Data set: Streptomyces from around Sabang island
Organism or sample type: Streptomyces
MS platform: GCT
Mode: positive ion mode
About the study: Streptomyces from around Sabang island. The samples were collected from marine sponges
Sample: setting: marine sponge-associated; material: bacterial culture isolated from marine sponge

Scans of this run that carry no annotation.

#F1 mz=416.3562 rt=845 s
98.0953:1 105.0688:1 107.0888:1 109.0919:1 114.0901:3 119.0817:1 136.1140:1 150.1288:3 328.2639:1 370.3134:1 384.3256:3 396.3234:1 398.3401:6 399.3446:2 414.3339:10 416.3507:100

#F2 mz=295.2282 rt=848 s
91.0482:37 95.0796:35 96.0836:17 101.0053:17 105.0619:16 106.9521:7 107.0802:25 108.0495:8 109.1032:46 112.0395:18 115.0294:16 117.0905:17 118.9854:17 125.0840:12 129.0665:20 133.0568:14 135.0812:21 255.0745:15 259.2189:14 261.1976:10 275.0873:15 275.1815:8 276.0864:40 276.1970:18 277.0793:12 277.2206:100 278.1989:35 293.0839:29

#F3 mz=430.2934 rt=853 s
100.0696:50 103.0663:29 105.0608:26 106.0703:29 107.0830:41 108.0488:21 109.1050:22 132.0355:25 139.0739:20 145.0939:27 293.1769:21 313.0750:21 316.0825:23 316.2039:37 323.0970:20 357.2164:25 366.2095:23 376.1687:23 386.1532:36 394.2716:29 410.2573:32 411.2592:63 412.2787:100 413.2926:29 414.1331:33 414.2901:39 428.1509:23 428.2797:56

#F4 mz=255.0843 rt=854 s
101.0326:3 103.0510:5 113.0385:4 115.0478:4 117.0574:18 126.0414:4 127.0543:29 128.0520:50 129.0556:12 130.0636:10 130.1562:4 131.0655:3 140.0486:20 141.0547:7 142.0556:5 145.0627:19 146.0597:20 153.0561:6 154.0650:100 155.0616:56 156.0627:8 164.0462:4 179.0579:4 181.0769:26 182.0669:7 209.0701:4 227.0855:19 228.0880:3

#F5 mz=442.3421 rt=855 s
98.0941:30 107.1152:18 115.0609:38 117.0877:54 123.1043:22 257.1228:18 262.2050:18 274.1201:19 286.2030:25 296.0258:19 309.2359:24 325.0800:20 327.0909:19 339.2272:21 341.2444:34 360.1056:26 364.1037:41 369.2397:53 383.1425:28 387.2184:20 396.1416:26 405.2530:32 408.2472:22 423.1487:19 424.1518:18 425.3075:100 426.3289:42 440.3042:20

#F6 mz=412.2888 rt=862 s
91.0487:8 100.0717:54 102.0411:4 105.0672:11 114.0933:5 117.0933:5 119.0840:5 129.0738:4 133.0953:7 135.1027:5 139.1225:5 143.0789:5 224.7498:5 259.0787:11 272.1849:6 277.0931:22 295.2357:8 299.2752:5 319.2451:37 334.2424:5 337.2458:59 338.2488:13 382.3147:5 394.1825:5 394.2887:23 396.3134:6 410.3101:12 412.2845:100

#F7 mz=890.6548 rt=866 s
319.2351:13 320.2430:16 337.2542:38 338.2584:32 339.2558:9 354.2753:26 355.2806:22 372.2795:7 408.2997:9 409.3087:8 412.2834:66 413.2894:100 414.2945:30 430.2975:24 431.3033:27 432.3009:15 449.3048:13 450.3050:7 466.3158:57 467.3186:78 468.3195:35 483.3412:23 484.3413:24 485.3632:12 488.2964:24 874.6246:51 875.6238:99 876.6229:22

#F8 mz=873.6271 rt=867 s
317.1860:11 319.2368:18 320.2379:35 337.2469:62 338.2504:29 339.2583:8 354.2760:31 355.2810:18 356.2811:14 372.2899:23 373.2953:9 387.2458:9 408.3080:68 409.3091:44 410.3137:17 412.2831:54 413.2811:53 414.2930:14 430.2956:26 431.2887:44 432.2998:11 448.2936:10 449.3036:21 452.3006:8 466.3087:100 467.3224:94 468.3003:31 469.2730:25

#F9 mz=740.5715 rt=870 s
100.0719:5 120.0486:4 279.2275:14 280.2414:4 295.2346:4 297.2477:11 299.2402:5 309.2535:6 315.2552:13 319.2400:10 320.2464:4 333.2608:16 334.0827:4 337.2501:23 338.2500:4 354.2769:63 355.2793:13 356.2862:6 372.2864:55 373.2892:7 383.3165:4 390.2962:27 391.2969:11 401.3398:5 408.3077:100 409.3152:19 410.3169:6 430.2856:9

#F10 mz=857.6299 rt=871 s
234.7304:23 315.1381:24 337.2460:29 338.2629:35 354.2797:65 355.2724:24 364.1399:21 371.2633:20 372.2879:31 374.3037:22 391.2939:22 393.1033:28 396.1223:24 408.3171:89 409.3211:100 412.2897:20 414.3016:28 424.2946:27 432.3046:53 434.2703:20 451.1656:26 452.3093:73 453.3044:41 454.2511:36 455.2478:22 514.3156:22 528.2828:30 602.1783:21

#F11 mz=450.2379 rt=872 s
105.0746:3 107.0838:5 111.0437:4 113.0562:3 119.0964:2 127.0775:1 129.0629:1 131.0922:2 273.1848:2 275.2102:2 321.2600:3 332.2023:1 337.2471:3 339.2710:8 340.2667:2 341.2845:2 351.0846:1 389.1809:5 393.2882:2 412.2922:3 413.2824:2 414.2985:34 415.3056:8 431.2315:1 433.2041:100 434.2091:21 435.2793:5 448.3069:3

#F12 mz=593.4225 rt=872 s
103.1229:3 105.0673:3 107.0911:2 112.0680:2 119.0825:2 267.1737:2 319.2449:7 337.2544:7 439.3613:3 440.3539:2 521.3714:25 522.3773:7 537.3635:2 539.3821:100 540.3831:41 541.3910:9 555.3602:3 556.3778:2 557.3932:96 558.3969:40 559.4015:11 573.3745:3 575.4019:59 576.4047:29 577.4122:7 591.2487:2 591.3945:3 593.4149:78

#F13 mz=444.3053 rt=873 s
100.0926:2 105.0801:4 108.0813:3 110.0956:2 115.0546:3 116.0682:5 117.1130:4 120.0713:3 270.1832:5 293.1114:2 307.2031:3 314.1489:3 321.1105:2 331.1662:4 332.2583:3 333.2289:4 346.1957:2 351.2280:3 371.2569:3 398.3023:100 399.3048:32 400.3079:11 409.2872:3 424.1918:2 425.3259:4 426.2771:11 428.1855:2 442.2902:3

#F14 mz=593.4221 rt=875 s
95.0804:1 100.0362:9 103.1227:2 105.0679:4 107.0858:4 109.0995:2 119.0842:3 133.1011:2 168.1014:1 295.2234:2 319.2405:6 320.2445:2 337.2509:6 338.2556:2 422.3361:2 439.3659:2 521.3718:21 522.3740:8 539.3835:100 540.3857:36 541.3903:5 557.3929:82 558.3961:29 559.4019:6 575.4049:54 576.4084:20 577.4099:5 593.4147:75

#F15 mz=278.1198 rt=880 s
90.9749:4 91.0472:71 93.0597:6 94.0510:15 95.0798:11 99.0691:10 102.0382:9 103.0471:10 104.0440:19 105.0628:28 110.1098:11 115.0469:33 116.0515:7 117.0672:4 121.0984:11 125.0968:14 130.0820:18 132.0737:16 142.0713:31 143.0711:100 156.1744:9 158.0692:7 160.0575:8 259.1721:10 261.1627:11 275.7212:3 276.1135:14

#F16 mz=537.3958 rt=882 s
91.0559:6 102.0845:9 105.0698:8 120.0618:6 128.1049:11 280.2200:5 281.1888:5 337.2307:5 355.2614:11 369.2388:7 384.1031:6 480.3661:7 481.3764:60 482.3795:23 483.3586:69 484.3647:35 486.3201:6 498.3695:5 499.3875:100 500.3896:49 501.3820:42 502.3747:15 517.4061:16 518.3954:6 519.3765:10 520.3755:7 534.3947:6 535.4038:31

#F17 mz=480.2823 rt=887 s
95.0759:3 105.0648:4 107.0788:4 111.0787:6 129.0646:3 136.0611:100 137.0565:10 268.0971:9 269.0963:4 279.1971:3 286.1444:6 323.2206:3 327.2176:10 344.0888:3 355.1368:3 371.1091:3 393.2709:6 412.2852:11 422.2284:3 430.2934:5 446.2812:3 447.3014:3 448.2871:3 461.3272:5 462.2690:5 463.2903:4 464.1738:3 478.2147:6

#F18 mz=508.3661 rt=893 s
100.0735:25 101.0668:3 105.0683:5 107.0837:4 118.0830:4 281.1880:2 335.2289:5 337.2449:14 338.2603:3 355.2604:7 358.2370:2 364.1421:2 436.3178:2 452.3109:11 453.3209:5 454.3315:60 455.3317:13 456.3266:3 470.3312:9 471.3267:4 472.3379:100 473.3393:26 474.3528:7 488.3415:3 490.3475:16 491.3390:5 506.3419:5 508.3647:14

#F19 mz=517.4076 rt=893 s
103.0506:100 105.0372:45 265.1130:58 272.1347:59 290.1060:59 292.0424:41 292.1241:54 294.1268:42 300.1082:53 306.0815:73 328.1423:46 330.1329:41 352.1216:55 355.2594:58 379.1063:50 422.0833:49 426.4166:46 438.1318:73 461.2947:54 481.3902:79 482.3863:74 484.1291:46 497.1664:70 499.4066:47 500.3619:50 501.2555:54 503.1695:47 515.2392:50

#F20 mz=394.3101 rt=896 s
98.0934:7 99.0949:1 105.0648:1 107.0903:1 126.1254:1 133.0990:1 289.2093:1 338.2458:1 350.2733:1 378.2809:1 379.2747:1 380.2841:1 392.1210:1 392.2914:6 394.3085:100

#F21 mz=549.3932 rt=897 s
95.0795:9 100.0691:8 102.0879:40 105.0662:8 107.0826:10 135.1153:7 302.1049:8 319.2400:8 336.2440:7 337.2439:10 350.1364:8 355.2681:10 389.1144:7 414.3069:9 453.3289:11 495.3538:97 496.3519:39 497.3799:36 498.3572:11 513.3635:71 514.3677:22 515.3840:100 516.3884:30 531.3758:51 532.3743:11 533.3849:42 534.1780:8 547.2994:9

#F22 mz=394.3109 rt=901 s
98.0932:13 133.0994:2 134.1030:1 356.2582:1 374.2654:1 378.2697:1 379.2867:1 392.2839:2 394.3083:100

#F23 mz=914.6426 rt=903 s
100.0727:10 101.0717:1 118.0844:2 319.2450:2 320.2422:2 337.2525:7 338.2534:10 339.2570:3 454.3291:21 455.3336:40 456.3357:21 457.3391:3 472.3460:5 473.3445:8 474.3446:5 490.3531:4 491.3562:7 492.3617:4 493.3546:1 508.3622:58 508.9021:1 509.3646:100 510.3676:65 511.3701:8 512.3746:1

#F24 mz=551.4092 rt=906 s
95.0805:1 100.0741:2 102.0876:15 105.0715:2 107.0881:2 119.0963:2 133.0990:2 144.0833:1 161.1232:2 319.2395:2 337.2526:6 338.2480:2 454.3320:2 455.3607:5 456.3633:1 497.1475:1 497.3709:100 498.3742:37 499.3738:5 508.3707:1 515.3831:64 516.3866:19 517.3920:5 533.3915:36 534.3954:11 535.3984:2 549.3779:2 551.4025:51

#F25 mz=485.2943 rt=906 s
93.0667:1 105.0713:4 107.0788:2 121.0931:2 131.0816:1 143.0804:1 271.1722:9 272.1752:2 273.1745:1 297.1866:3 307.2371:4 311.2104:1 317.2246:5 318.2288:1 325.2511:2 335.2356:26 336.2356:7 343.2629:1 353.2463:100 354.2516:25 355.2385:3 371.2567:45 372.2669:7 373.2603:2 389.2686:31 390.2701:8 407.2744:3

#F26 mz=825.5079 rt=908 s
253.1861:4 254.2019:3 271.1884:8 272.2152:3 307.2431:9 317.2294:3 335.2360:16 337.2446:3 353.2446:67 354.2450:3 368.2978:8 369.2336:5 371.2559:22 387.2386:3 389.2632:27 407.2798:100 422.3134:20 423.3174:3 424.3017:69 426.2940:3 439.3400:3 480.3340:8 573.3849:3 591.3856:5 608.4073:17 609.4022:27 610.4057:8 813.5576:9

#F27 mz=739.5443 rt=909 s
95.0802:9 107.0849:3 109.0968:8 123.1118:3 261.2163:4 277.2133:3 279.2327:52 280.2349:10 281.2281:2 295.2189:3 297.2403:100 298.2468:19 299.0822:2 313.2317:10 314.2393:3 315.2513:51 316.2526:15 331.2411:5 332.1524:2 332.2271:2 333.2622:83 334.2621:17 335.2451:3 353.2416:6 389.2609:3 407.2787:9 408.2802:3 424.2983:5

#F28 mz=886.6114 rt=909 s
321.2346:10 337.2508:18 389.2599:15 408.2692:30 409.2837:12 412.2811:22 426.2975:27 427.2953:21 429.2634:100 430.2742:23 445.3082:11 447.2930:13 462.3088:15 463.3317:23 466.3159:56 467.3136:14 470.2872:14 480.3300:27 481.3357:70 482.0964:11 482.3272:19 482.4584:11 483.1905:15 483.3329:20 484.1690:14 508.3642:20 835.5195:28 836.5421:26

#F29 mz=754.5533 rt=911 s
95.0791:4 275.1997:8 277.2149:17 278.2224:4 279.2306:5 293.2093:8 295.2278:14 296.2289:6 297.2378:6 311.2222:27 312.2205:6 313.2355:100 314.2386:20 315.2462:3 329.2256:8 331.2481:65 332.2509:12 333.2581:17 334.2562:4 345.1756:5 346.2393:3 347.1989:3 348.2709:8 349.1945:9 351.2116:32 352.2142:5 353.2335:7 407.2865:3

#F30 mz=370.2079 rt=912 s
93.0534:2 95.0818:2 96.0410:2 97.0049:3 98.0026:6 99.0222:14 105.0660:4 109.0909:4 119.0798:6 126.0395:21 127.0372:6 128.0334:3 159.0865:2 271.1916:3 282.1848:2 282.2516:2 291.2480:3 317.2178:5 333.2218:2 335.2330:15 336.2392:2 351.2218:3 352.1934:100 353.2290:34 354.2439:12 367.9218:2 368.1431:2 370.2027:22

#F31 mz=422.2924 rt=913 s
105.0669:6 107.0824:3 109.0976:3 119.0822:3 131.0863:2 143.0842:3 271.1678:6 293.2000:2 297.1787:2 307.2385:7 317.2205:3 325.2422:4 333.2196:4 335.2329:21 351.2279:11 352.2374:2 353.2455:100 354.2487:10 369.2416:54 370.2451:13 371.2559:48 372.2596:5 387.2527:17 388.2494:5 389.2669:36 390.2778:3 407.2768:7 422.2881:9

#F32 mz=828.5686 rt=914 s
271.1702:4 307.2357:8 325.2505:3 335.2346:18 336.2421:2 351.2278:5 352.2267:3 353.2473:63 354.2520:16 369.2429:15 370.2438:6 371.2568:27 372.2589:7 387.2491:5 388.2531:3 389.2668:23 390.2684:6 407.2778:100 408.2810:19 409.2848:5 422.2885:32 423.2929:19 424.3013:77 425.3048:21 426.3114:3 427.2398:3 813.5532:10 814.5526:3

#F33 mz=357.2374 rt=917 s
95.0815:21 105.0614:7 107.0828:9 109.0988:9 110.1057:6 119.0862:5 123.0893:7 130.0532:7 132.1111:5 140.0405:8 154.0971:4 261.0794:4 282.1556:19 292.1057:7 293.1004:7 303.1984:5 310.1220:19 312.1161:5 312.2162:6 313.2192:5 315.2321:6 321.1641:5 323.1974:6 329.2050:6 338.1288:8 339.1249:6 340.0963:6 355.2473:100

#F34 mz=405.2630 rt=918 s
91.0492:11 95.0792:5 105.0675:10 107.0828:14 119.0781:9 143.0931:5 228.1827:5 288.0904:5 289.0884:5 293.1951:5 295.1904:5 307.2440:19 317.2208:6 323.2345:20 325.2474:15 333.2265:8 334.2187:5 335.2486:10 351.2348:25 352.2292:8 353.2474:100 354.2464:10 369.2434:71 370.2475:18 371.2554:38 387.2523:14 388.2555:5 389.2633:10

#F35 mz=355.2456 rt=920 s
105.0611:7 106.0211:2 111.0877:2 117.0588:2 120.0764:2 121.0992:3 129.0780:2 194.0604:3 195.9257:2 257.1496:3 272.1775:2 280.1517:2 282.1407:3 293.1233:3 297.1725:4 308.2209:3 309.2591:3 310.1145:8 310.2306:2 318.0682:2 319.2055:2 328.2155:3 335.2233:5 338.1010:4 339.1130:3 353.0510:2 353.2227:21 355.2464:100

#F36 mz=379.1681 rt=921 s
91.0509:22 103.0558:9 120.0789:100 122.0616:9 130.0531:7 131.0766:14 135.0905:10 143.0770:7 159.0854:7 262.1350:8 263.0639:7 283.1166:7 292.1748:9 300.1235:9 303.2082:7 313.1790:8 317.2054:7 332.1206:7 333.1092:7 344.2111:10 347.1068:8 359.2428:8 361.0841:15 362.1017:15 363.3011:14 363.3274:13 364.0999:22 377.1899:17

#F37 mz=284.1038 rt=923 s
91.0476:9 97.0611:9 103.0481:7 107.0642:6 109.0943:6 113.0252:5 114.0321:28 115.0472:18 116.0616:4 119.0461:7 121.0962:5 135.1031:7 140.0500:100 141.0603:10 144.0518:4 144.8236:6 167.0610:34 168.0605:5 181.0733:7 185.0674:17 194.0660:4 197.0188:2 197.0897:3 238.1013:6 239.0798:4 250.1763:7 267.1534:4 268.2135:3

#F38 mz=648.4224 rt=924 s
102.0886:7 109.0970:8 273.2161:8 284.1060:7 314.2212:58 315.2274:100 317.1791:9 323.2051:7 324.1775:7 337.1385:10 339.1919:7 351.2089:9 353.2321:10 355.2448:7 371.2056:6 395.3146:12 396.3268:13 412.3178:7 436.3159:19 437.3291:16 438.3344:9 454.3335:13 455.3438:25 473.3352:7 614.4102:6 628.3972:7 646.4174:42 648.4144:17

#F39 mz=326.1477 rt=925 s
91.0498:44 97.0281:15 105.0720:23 113.0368:15 118.0701:15 130.0568:16 131.0750:30 149.1575:20 193.0970:16 262.0881:29 268.9405:17 270.1798:18 271.1961:17 273.1849:38 275.2022:38 279.1610:17 280.1400:100 281.1478:40 291.2053:35 293.2127:17 297.1421:17 298.1297:72 307.2195:26 309.1625:20 309.2762:21 310.1031:16 311.1617:15 324.1755:21

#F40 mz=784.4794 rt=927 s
119.0831:5 146.0572:4 253.1929:11 271.2050:11 272.2075:5 294.2337:4 319.2510:4 327.2743:5 337.2372:5 345.2732:6 371.2575:6 387.2458:4 439.3263:9 440.3158:6 448.3072:9 455.3568:7 472.2930:4 572.3834:4 573.3904:4 574.3803:6 590.4028:11 591.3955:18 592.4125:6 608.3987:100 609.4075:87 610.4089:28 611.4135:5 784.4766:23

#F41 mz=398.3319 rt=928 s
91.0496:8 105.0644:7 109.1024:4 128.0584:4 132.0948:5 143.0899:4 273.0875:4 273.1961:4 297.1034:5 298.1299:4 299.0952:7 308.1293:4 309.2652:6 310.2496:4 311.1288:4 315.1695:8 326.1415:4 327.2682:100 328.2619:7 335.1653:4 345.2795:47 346.2888:14 352.1729:4 368.2263:4 381.1570:5 381.3002:7 396.1405:6 396.3448:8

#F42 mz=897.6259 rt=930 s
321.2516:6 322.2582:4 325.2191:4 339.2749:7 351.1882:4 353.2388:3 354.1183:3 355.2587:4 383.1369:3 403.2090:4 414.2987:64 414.4839:5 415.3034:25 417.3061:5 423.2680:3 430.2870:5 432.3060:100 433.3151:33 434.3180:7 443.1207:3 448.2976:9 451.2535:3 452.2682:3 453.2559:5 472.2951:4 534.3091:3 594.2915:4 883.2715:4

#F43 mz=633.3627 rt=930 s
105.0676:32 121.1030:14 267.2123:13 269.1123:15 305.1754:18 347.1661:26 350.1896:17 351.2228:24 353.2333:16 365.1942:18 366.2191:16 373.1676:16 381.2867:15 389.1798:14 392.2839:14 393.3228:30 394.3018:14 395.3162:17 421.3127:100 422.3093:14 437.3169:26 439.3134:57 450.3230:17 614.3130:13 615.4243:27 617.4086:15 630.2418:19 631.1959:15

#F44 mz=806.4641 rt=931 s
295.2227:25 301.1703:16 341.2046:24 357.2398:36 358.2456:30 360.1197:16 391.1945:16 416.1979:16 417.1638:20 418.1082:14 429.0963:16 444.2100:16 457.2965:18 466.3000:22 472.3068:19 477.2186:16 499.4638:14 501.1832:21 510.3360:15 513.3607:25 514.3559:15 530.5405:19 565.1906:18 577.3605:16 630.3804:100 630.5740:23 631.3801:82 806.4529:20

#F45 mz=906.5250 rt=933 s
100.0704:42 159.1080:52 210.1088:65 277.2205:47 285.1665:45 298.1155:62 299.1212:62 326.2525:46 366.3094:44 384.1569:45 395.1483:47 401.2742:48 402.2214:47 403.0803:48 426.2874:54 434.1704:51 446.9294:43 453.9860:100 455.3584:49 458.1103:44 460.2411:60 478.2105:50 492.2722:50 515.3292:54 529.2480:42 579.1890:50 747.2005:46 874.2948:47

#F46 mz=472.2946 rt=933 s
102.0865:31 120.0456:12 149.0702:10 286.0992:17 288.0643:11 299.1505:12 309.1656:11 315.2201:26 324.1117:12 326.0580:11 339.0969:17 341.2370:28 342.2492:19 373.2297:10 382.2797:12 394.1176:11 396.3295:11 399.3290:14 407.1468:13 411.3232:15 419.2453:19 419.3558:12 439.1625:13 453.2443:14 455.2759:20 470.1324:14 470.2837:76 472.2973:100

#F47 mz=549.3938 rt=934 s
100.0726:100 105.0711:14 119.0877:14 130.0494:10 263.1695:17 308.2303:10 330.1218:11 335.2066:15 337.2538:40 338.2493:22 355.2714:41 356.2618:22 371.2270:10 395.1209:12 477.3149:14 478.3515:16 495.3814:71 496.3874:36 497.3882:39 512.3583:10 513.4025:53 514.4027:20 515.4172:11 531.4023:33 532.4136:20 534.3088:14 547.3989:12 549.3887:62

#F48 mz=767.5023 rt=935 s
102.0876:3 146.0593:3 158.0598:4 253.1974:9 271.2006:13 323.1792:4 385.3062:6 388.2750:3 401.2650:3 403.3168:9 421.3259:3 439.3256:5 440.1900:2 466.3145:3 481.3364:6 495.3556:3 496.3643:3 497.3545:3 514.3846:7 515.3856:4 532.3904:8 533.3911:7 550.3957:54 551.3975:41 552.4057:16 749.4755:3 750.4957:3 767.4933:100

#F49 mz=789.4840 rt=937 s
307.1953:6 323.1559:6 327.2250:4 350.1660:6 353.2271:48 354.1230:4 354.2333:6 358.2510:8 393.2222:4 408.3152:4 427.2853:4 456.3008:9 457.3069:4 460.2531:5 461.1183:8 461.2889:6 462.2241:4 466.3138:7 471.3042:5 484.3376:11 491.1696:5 500.3102:6 529.3333:5 555.3796:9 572.3798:97 573.3778:100 574.3856:21 773.3120:5

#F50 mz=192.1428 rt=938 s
91.0506:44 92.0532:9 100.0676:4 105.0721:2 118.0641:4 118.9366:1 119.0481:100 120.0505:13 121.0594:2 125.9666:1

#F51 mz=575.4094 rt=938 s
100.0422:7 105.0646:2 107.0790:2 130.0405:3 269.1816:2 279.2137:2 280.1003:2 288.0535:2 293.1313:5 305.1732:3 323.1923:2 337.2421:3 344.1196:3 348.2414:2 373.2365:2 458.3631:3 475.3860:5 539.3893:7 540.3848:3 541.3914:2 557.2330:2 557.3925:42 558.3923:15 559.3956:5 566.3998:2 572.3998:3 573.2861:2 575.4039:100
